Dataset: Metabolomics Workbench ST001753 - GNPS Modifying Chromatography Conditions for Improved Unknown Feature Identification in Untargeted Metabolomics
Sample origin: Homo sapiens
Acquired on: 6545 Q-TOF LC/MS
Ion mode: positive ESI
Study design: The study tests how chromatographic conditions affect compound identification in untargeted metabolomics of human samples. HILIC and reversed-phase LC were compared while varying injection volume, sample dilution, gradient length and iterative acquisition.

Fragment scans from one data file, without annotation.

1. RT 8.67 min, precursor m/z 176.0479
strong (>30%): 102.0385
medium (5-30%): 55.0446 55.0571 56.0511 97.0766 98.9864 101.0159 107.0107 129.0479 138.9110 148.0736
weak (<5%): 71.0629 75.0148 80.0481 130.0564 131.0726 134.8902 158.0928

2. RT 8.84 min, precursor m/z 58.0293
strong (>30%): 42.0349 43.0424 58.0292
medium (5-30%): 41.0382 41.9591 44.0502
weak (<5%): 42.0583 42.0714 43.0675

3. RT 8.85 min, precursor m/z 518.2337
strong (>30%): 207.1089 334.1113
medium (5-30%): 86.0946 95.0866 202.0686 242.0711 242.1412 267.1053 285.1876 296.9296 315.0623 335.1153 356.1227 385.1992 390.1010 411.0142 415.0349 509.7325

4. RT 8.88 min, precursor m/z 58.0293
strong (>30%): 41.0398 42.0343 43.0427 58.0294
medium (5-30%): 55.9342

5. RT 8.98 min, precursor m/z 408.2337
strong (>30%): 182.0641 295.1476
medium (5-30%): 88.0402 120.0805 249.1437 296.1517
weak (<5%): 84.0454 84.0791 130.0802 168.0255 176.0714 185.0534 216.1253 224.0933 247.1007 296.0673 344.7165 345.1753

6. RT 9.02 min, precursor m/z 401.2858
strong (>30%): 84.0833 114.0908 130.0591 131.0914 132.0741 133.0931 175.1183 209.0183 225.1081 242.9953 244.1248 265.1380 275.1466 288.1135 289.1466 383.3316 392.7158 401.2851

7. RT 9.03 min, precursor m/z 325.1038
strong (>30%): 168.0297 279.0971
medium (5-30%): 114.0888 130.0664 140.0683 169.0327 212.0194 215.0246 250.0778 252.0955 280.0948 281.9961 303.1198 309.8970
weak (<5%): 57.0349 86.0581 151.0380 268.0912

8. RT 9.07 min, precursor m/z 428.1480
strong (>30%): 202.0345 297.0532 315.0641 392.1234
medium (5-30%): 102.1106 122.0267 170.0214 175.1160 193.1053 253.0614 269.0568 282.0948 289.0624 294.1381 299.1004 314.9393 418.6512 419.1736

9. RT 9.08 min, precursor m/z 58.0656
strong (>30%): 41.0386 42.0345 58.0662
medium (5-30%): 43.0419
weak (<5%): 41.0623 42.0600 42.5508

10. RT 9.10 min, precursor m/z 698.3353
strong (>30%): 698.3330
medium (5-30%): 277.1106 680.3157
weak (<5%): 222.0799 234.1426 310.1795 318.1456 356.1270 363.1725 394.9927 447.1780 465.1984 499.0104 520.1222 586.0744 593.9933 595.7200 616.9766

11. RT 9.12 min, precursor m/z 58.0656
strong (>30%): 41.0399 42.0334 43.0421 56.0504
medium (5-30%): 42.0821 43.1677 58.0656

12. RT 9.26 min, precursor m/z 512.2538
strong (>30%): 129.1014 205.0961 212.1067 247.1371 249.1005 290.9921 292.1562 365.1187 373.1740 458.1546
medium (5-30%): 72.0798 167.0776 290.1344 293.1604 369.3583 381.0604 411.2450 423.2088

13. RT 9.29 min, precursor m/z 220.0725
strong (>30%): 44.0502
medium (5-30%): 45.0345 73.0106 91.0561 103.0532 108.0575 115.0856 131.0479 131.9181 133.0534 137.0458 148.0756 167.0289 174.0514 174.9678 176.0676 202.0189 205.1133

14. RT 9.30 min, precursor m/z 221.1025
strong (>30%): 137.0451
medium (5-30%): 44.0502 45.0336 45.0528 102.9599 114.0205 121.0630 130.9982 136.0767 138.9788 148.9890 176.1414 203.0879 203.1127
weak (<5%): 110.0352 112.9881 158.0571 194.9885

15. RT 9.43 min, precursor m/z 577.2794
strong (>30%): 60.0807 247.1422 270.0875 331.1419 398.0758
medium (5-30%): 98.0830 176.0449 181.0661 188.0712 262.1428 269.1255 317.0616 331.0511 331.0922 448.1551 472.1541 509.7408 560.1254

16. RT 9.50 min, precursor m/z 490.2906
strong (>30%): 244.1526
medium (5-30%): 85.0282 185.0799
weak (<5%): 83.0497 182.0551 210.0509 216.1313 245.1549 268.0882 270.1270 417.6581 428.6709 459.6608

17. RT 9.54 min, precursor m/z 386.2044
strong (>30%): 140.0677 210.0513 269.1251
medium (5-30%): 182.0564 211.0551
weak (<5%): 96.0781 128.0715 139.8368 140.9979 181.0678 183.0618 202.0496 234.9878 274.1816 299.1082 321.9275 340.1217 342.0970

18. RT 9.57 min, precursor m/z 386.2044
strong (>30%): 140.0683 210.0518 269.1238
medium (5-30%): 60.0817 125.0787 130.0966 156.0882 163.1110 167.0127 182.0550 188.1543 211.1446 222.0382 288.1946 303.1304 341.0393 342.0947
weak (<5%): 324.1184

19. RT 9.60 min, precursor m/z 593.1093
strong (>30%): 370.0578 414.0459
medium (5-30%): 118.0648 325.0619 326.0645 396.0430 413.0510 415.0522
weak (<5%): 104.0533 174.9655 190.9962 266.9984 311.0397 319.0875 341.0474 369.0525 371.0560 383.1918

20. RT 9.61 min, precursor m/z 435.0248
strong (>30%): 229.9865 255.9651 391.0333
medium (5-30%): 103.0341 105.0343 145.0648 168.0622 258.1037 268.1103 273.9778 274.9800 344.1617 346.0328 347.0441 361.1058
weak (<5%): 207.0241 351.2484 392.0338

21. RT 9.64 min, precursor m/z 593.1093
strong (>30%): 325.0634 326.0610 370.0572 414.0490
medium (5-30%): 118.0652 266.9936 303.0240 324.0401 327.0638 341.0514 369.0670 371.0613 413.0389 413.9658 481.7651 520.7337 574.1950 576.8035

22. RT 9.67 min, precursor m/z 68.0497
strong (>30%): 40.0186 68.0491
medium (5-30%): 40.4943 41.0386 42.0400
weak (<5%): 40.5072

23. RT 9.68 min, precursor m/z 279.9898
strong (>30%): 105.0337
medium (5-30%): 44.0502 67.0556 77.0396 84.0806 189.9951 192.0081
weak (<5%): 70.0662 121.0823 132.9698 135.0444 145.0738 151.0588 162.0534 164.0686 202.9786 234.9925 236.0063

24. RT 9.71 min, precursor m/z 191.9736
strong (>30%): 55.9353 72.9360 90.0375 104.0490 128.1078 148.9692
medium (5-30%): 56.9659 59.0079 88.9315 107.0496 110.9748 132.9707 134.9706 146.9188 161.9970 163.9743 164.0692 174.1018

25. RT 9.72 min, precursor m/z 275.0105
strong (>30%): 189.9944
medium (5-30%): 88.0398 105.0314 132.0108 132.9733 161.9999
weak (<5%): 86.0063 91.0540 134.9891 144.9749 156.9977 159.9837 160.0316 183.9803 184.9910 193.9498 208.0048 229.1011

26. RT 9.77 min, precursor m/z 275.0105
strong (>30%): 189.9937
medium (5-30%): 44.0493 51.9407 88.0406 132.0095 132.9733 161.9989 187.0016
weak (<5%): 67.0549 70.0661 98.0965 105.0333 140.0790 145.9451 168.0358 184.9889 203.0032 229.1010

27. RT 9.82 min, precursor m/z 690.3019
strong (>30%): 606.2563 636.2661 690.2989
medium (5-30%): 390.0052 457.2047 487.2152 528.2391 584.2401 618.2592 654.2757 672.2933
weak (<5%): 129.1014 191.1186 457.0541 529.2524 596.0416 606.1980 673.2961

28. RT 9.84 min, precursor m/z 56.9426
strong (>30%): 42.0344 56.9421
medium (5-30%): 41.0399

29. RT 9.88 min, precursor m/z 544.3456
strong (>30%): 544.3431
medium (5-30%): 56.0488 70.0665 84.0784 101.1086 143.1154 171.1116 183.1481 232.1250 243.0677 303.1656 315.1288 363.9932 383.0084 384.2911 412.2853 465.2318 527.3149

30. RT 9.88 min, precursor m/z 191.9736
strong (>30%): 55.9333 70.0660 72.9367 78.9673 91.0503 104.0483 105.0337 120.9725 147.9822
medium (5-30%): 53.9398 83.9286 84.0005 94.0732 110.0608 133.0645 146.0270 146.0616 174.1290

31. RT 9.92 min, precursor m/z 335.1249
strong (>30%): 146.0600 163.0056 188.0696
medium (5-30%): 74.0965 132.0791 183.0874 222.0940 226.9674
weak (<5%): 86.0967 97.0997 99.0321 102.0527 127.1111 141.0158 148.0620 169.0068 170.0104 183.9520

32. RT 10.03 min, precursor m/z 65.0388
strong (>30%): 46.9705 63.0217
medium (5-30%): 46.9981 65.0406
weak (<5%): 59.1253

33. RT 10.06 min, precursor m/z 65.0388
strong (>30%): 63.9446 65.0391
medium (5-30%): 64.9545

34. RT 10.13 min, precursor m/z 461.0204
strong (>30%): 142.9418 201.0202 219.0432 250.9969 273.0068
medium (5-30%): 72.9366 84.0448 86.0954 120.0098 179.0158 202.9986 226.9963 228.0576 230.0197 257.9746 272.9409 275.1986 341.0259

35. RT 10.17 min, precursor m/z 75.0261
strong (>30%): 41.0391 43.0053 46.9953
medium (5-30%): 49.0079 49.9886 50.9857 55.9343 56.9405 60.0037 75.0248
weak (<5%): 47.0203 59.2404

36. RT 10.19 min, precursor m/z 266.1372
strong (>30%): 70.0666 130.0510 135.1144 150.0525 160.0762 175.0866 178.0209 248.1247
medium (5-30%): 51.9395 67.0405 84.9618 93.0680 97.9690 107.0462 170.0223 192.0618 208.0986 266.1360

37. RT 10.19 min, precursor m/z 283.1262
strong (>30%): 162.9824 178.9775 204.0095
medium (5-30%): 41.0401 44.0486 83.0847 85.0267 95.0482 95.0572 123.1178 137.0561 147.0272 147.0740 150.9828 157.0208 163.9540 177.9836 233.1384

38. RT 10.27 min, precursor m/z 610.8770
strong (>30%): 56.0502 104.0530 175.0889 245.0750 573.2777 604.8039
medium (5-30%): 105.0549 130.0698 187.0689 203.0838 217.0822 316.1162 318.1099 563.6769 586.7922 587.2963 604.5441 605.0519

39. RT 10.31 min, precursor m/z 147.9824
strong (>30%): 77.0400 93.0592 147.9820
medium (5-30%): 55.0536 56.0488 79.0534 85.0274 92.0479 93.0348 93.9972 102.0328 106.0718 119.9860 120.0825 130.0251 130.0541
weak (<5%): 60.0795 89.9043

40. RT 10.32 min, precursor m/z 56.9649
strong (>30%): 42.0340 56.9652
weak (<5%): 42.0573

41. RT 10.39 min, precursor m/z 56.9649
strong (>30%): 42.0346 56.9651

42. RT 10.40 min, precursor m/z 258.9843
strong (>30%): 57.0346 104.1057 121.1019 126.0539 133.0246 147.1190 151.0319 156.0828 158.0742 167.0260 183.0231 184.8583
medium (5-30%): 84.9371 112.9694 150.9365 163.0055 185.0751 212.9741

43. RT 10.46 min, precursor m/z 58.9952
strong (>30%): 42.0352 43.0416 58.9956
medium (5-30%): 41.0400 43.0170 44.0384

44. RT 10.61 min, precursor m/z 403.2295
strong (>30%): 70.0638 84.0422 107.0470 138.0640 142.1560 163.1147 171.8596 187.1365 197.1329 227.0236 243.0408 257.9007 273.9090 288.2027 324.9616 325.0339 325.0570 403.2252

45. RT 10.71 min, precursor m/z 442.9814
strong (>30%): 232.9849
medium (5-30%): 84.0791 110.0720 129.1012 130.0476 130.0832 153.0277 195.0879 255.1134 255.9992 262.0800 263.1016 323.2134 442.9810
weak (<5%): 118.9705 407.0828 411.0798 415.7510

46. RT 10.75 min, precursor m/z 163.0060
strong (>30%): 147.9818
medium (5-30%): 44.0574 58.9955 65.0391 117.0191 117.0302 121.0735 135.0882 163.0064
weak (<5%): 43.0425 56.9422 56.9654 59.9998 67.0283 102.0728 103.0958 105.0327 107.0603

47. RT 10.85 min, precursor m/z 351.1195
strong (>30%): 118.1205 148.0718 158.0878 159.0921 172.0198 246.0743 292.1833 333.1063 351.1170
medium (5-30%): 83.0620 120.0100 157.0986 246.1301 251.0546 255.0135 265.0691 310.0822 333.0407

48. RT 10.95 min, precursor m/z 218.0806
strong (>30%): 130.0277 132.9719 148.0720 156.0796 182.0588 189.9910 200.0672 200.1233
medium (5-30%): 84.9336 87.0226 128.0124 144.0436 158.0546 167.8599 169.9703 170.0593 172.0365 179.9353

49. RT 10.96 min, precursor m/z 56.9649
strong (>30%): 56.9652
medium (5-30%): 42.0346

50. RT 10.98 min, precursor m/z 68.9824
strong (>30%): 41.0386 42.0344 43.0427 46.5090
medium (5-30%): 41.0032 55.9345
weak (<5%): 56.0118 57.2891

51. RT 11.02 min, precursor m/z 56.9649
strong (>30%): 56.9650
medium (5-30%): 42.0344
weak (<5%): 41.0379

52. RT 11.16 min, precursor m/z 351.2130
strong (>30%): 110.0717 209.1032 351.2173
medium (5-30%): 44.0501 70.0659 86.0948 98.0961 117.0755 123.1172 164.9854 178.1290 201.0412 204.1045 205.0925 209.1395 210.1602 309.1544 334.1459

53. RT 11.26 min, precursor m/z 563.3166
strong (>30%): 505.2745 563.3131
medium (5-30%): 141.1370 195.0833 266.1622 367.9861 397.7310 412.0703 499.5028 506.2741
weak (<5%): 186.1087 257.0845 375.0013 448.2214 466.7467 472.2179 502.1406 546.1628

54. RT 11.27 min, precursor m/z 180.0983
strong (>30%): 55.0414 66.0348 67.0397 83.0730 84.0448 96.9393 105.0312 120.0792 120.9523 121.0748 123.9807 124.0492 134.0913 150.0317
medium (5-30%): 108.0561 162.0480 164.0859 166.0238

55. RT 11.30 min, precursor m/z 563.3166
strong (>30%): 163.0379 187.1436 287.0972 505.2717 514.7448 563.3195
medium (5-30%): 129.1024 130.0502 183.0985 194.0783 299.0984 305.1599 339.0553 352.1615 430.9107 488.2482 495.7561 506.2874

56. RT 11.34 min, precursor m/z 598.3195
strong (>30%): 226.1174 430.2250 598.3204
medium (5-30%): 266.1494 280.1211 287.0950 306.9844 323.1286 325.1855 334.1375 394.1329 394.2071 431.2294 444.8760 501.2744 580.2543 582.2007 589.0358

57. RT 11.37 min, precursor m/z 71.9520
strong (>30%): 42.0344 57.0577
medium (5-30%): 43.0180 44.0499 53.0379 55.0551 55.9346 56.0502 70.0643 71.9519
weak (<5%): 40.9876 41.0405 56.2893

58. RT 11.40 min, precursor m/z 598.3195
strong (>30%): 236.0709 269.1372 287.0943 309.0324 335.0119 346.1375 424.1622 430.2267 465.2775 563.1717
medium (5-30%): 243.0821 251.1441 273.0845 334.1390 473.7066 580.2588 590.1514 591.0959

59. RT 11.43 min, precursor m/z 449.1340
strong (>30%): 259.0716 275.0435 405.1429
medium (5-30%): 81.9603 130.0479 147.0740 185.0227 226.0748 233.0371 240.1276 242.1098 257.0592 268.0701 274.0349 275.9637 313.0795 332.1324 449.1341

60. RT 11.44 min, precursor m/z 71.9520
strong (>30%): 42.0344 44.0503 55.0544 56.0498 57.0574 71.9516
medium (5-30%): 53.0389 70.0658
weak (<5%): 40.3787 55.2599 55.9340 56.2097 56.9631

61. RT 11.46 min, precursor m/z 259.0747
strong (>30%): 85.0285 97.9913 131.0169
medium (5-30%): 58.0729 61.0830 69.0692 86.0312 96.9829 104.1063 124.0049 147.0770 152.8738 159.0107 173.0235 174.0207 188.0376 200.0368 257.0891

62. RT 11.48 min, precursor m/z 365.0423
strong (>30%): 233.0356 275.0453
medium (5-30%): 70.0659 86.0971 100.1131 130.0484 130.0609 139.9789 175.1163 187.1452 191.0009 207.0203 216.0110 230.0250 232.0416 257.0384 273.0276 301.0256

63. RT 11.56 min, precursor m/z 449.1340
strong (>30%): 259.0739 405.1384
medium (5-30%): 72.0801 111.0752 116.0049 185.0213 187.1097 283.0619 286.1067 332.0428 338.0922 359.0036 386.1034 387.1280 388.1085 391.0396 413.1254 449.1326

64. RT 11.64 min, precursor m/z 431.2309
strong (>30%): 165.0905 431.2289
medium (5-30%): 156.0700 183.9285 225.0777 240.1294 243.0867 255.0873 256.0088 259.0677 265.9864 298.0217 318.1047 341.0152 341.0907 385.1196 393.1137 413.2230

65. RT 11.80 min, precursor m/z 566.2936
strong (>30%): 84.0794 288.2007 347.0719 348.1219 543.1994 566.2878
medium (5-30%): 148.1137 175.1145 211.1398 289.1965 337.1799 359.8113 391.0915 469.6700 480.1931 487.2632 520.6567 549.1299

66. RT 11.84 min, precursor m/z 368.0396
strong (>30%): 192.0143
medium (5-30%): 70.0648 76.0399 83.0843 95.0862 115.0491 130.0302 130.0476 146.0065 149.0370 157.0395 158.0240 179.0497 189.9965 192.0647 209.1365 220.0917 323.9894

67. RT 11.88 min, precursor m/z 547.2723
strong (>30%): 203.0648 209.0429 270.1275 286.1364 288.1466 316.1482 328.1827 369.2075 387.2211 406.1315 411.9882 415.2144 430.9049 490.2130 497.2535
medium (5-30%): 213.1523 449.0899 452.7386

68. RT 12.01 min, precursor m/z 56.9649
strong (>30%): 56.9649
medium (5-30%): 42.0347

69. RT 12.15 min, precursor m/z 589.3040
strong (>30%): 589.3078
medium (5-30%): 185.0997 284.1116 333.2066 446.5021 507.7364 571.2963 572.2781
weak (<5%): 185.1463 194.1206 308.9356 395.1752 413.0812 415.0527 433.2071 529.1862 545.2328 547.3380

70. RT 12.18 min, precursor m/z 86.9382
strong (>30%): 41.0393 43.0556 44.0502 69.9348
medium (5-30%): 40.9711 44.9899 45.0175 45.0454 53.9395 56.0509 57.9331 69.0524 70.0722 72.0036
weak (<5%): 41.0682 43.0194 69.0797 70.1009

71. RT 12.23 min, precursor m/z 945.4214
strong (>30%): 945.4194
medium (5-30%): 248.8091 742.2851 871.3234 909.5369 928.3583 934.0773
weak (<5%): 639.3214 870.3793 907.7562

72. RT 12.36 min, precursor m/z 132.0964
strong (>30%): 67.9353 90.9039
medium (5-30%): 42.0348 44.0499 46.9875 55.9346 62.9817 71.9534 74.9428 77.0390 86.0978 87.9997 88.0141 90.9765 100.9304 104.0510 117.0567 130.0642

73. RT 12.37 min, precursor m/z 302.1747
strong (>30%): 302.1751
medium (5-30%): 44.0496 46.0648 55.0544 95.0857 102.0904 121.1004 125.0601 136.0229 193.0629 199.0114 211.1547 217.1198 228.0198 228.0638 238.0281 238.1799 260.1089

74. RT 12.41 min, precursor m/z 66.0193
strong (>30%): 40.0308
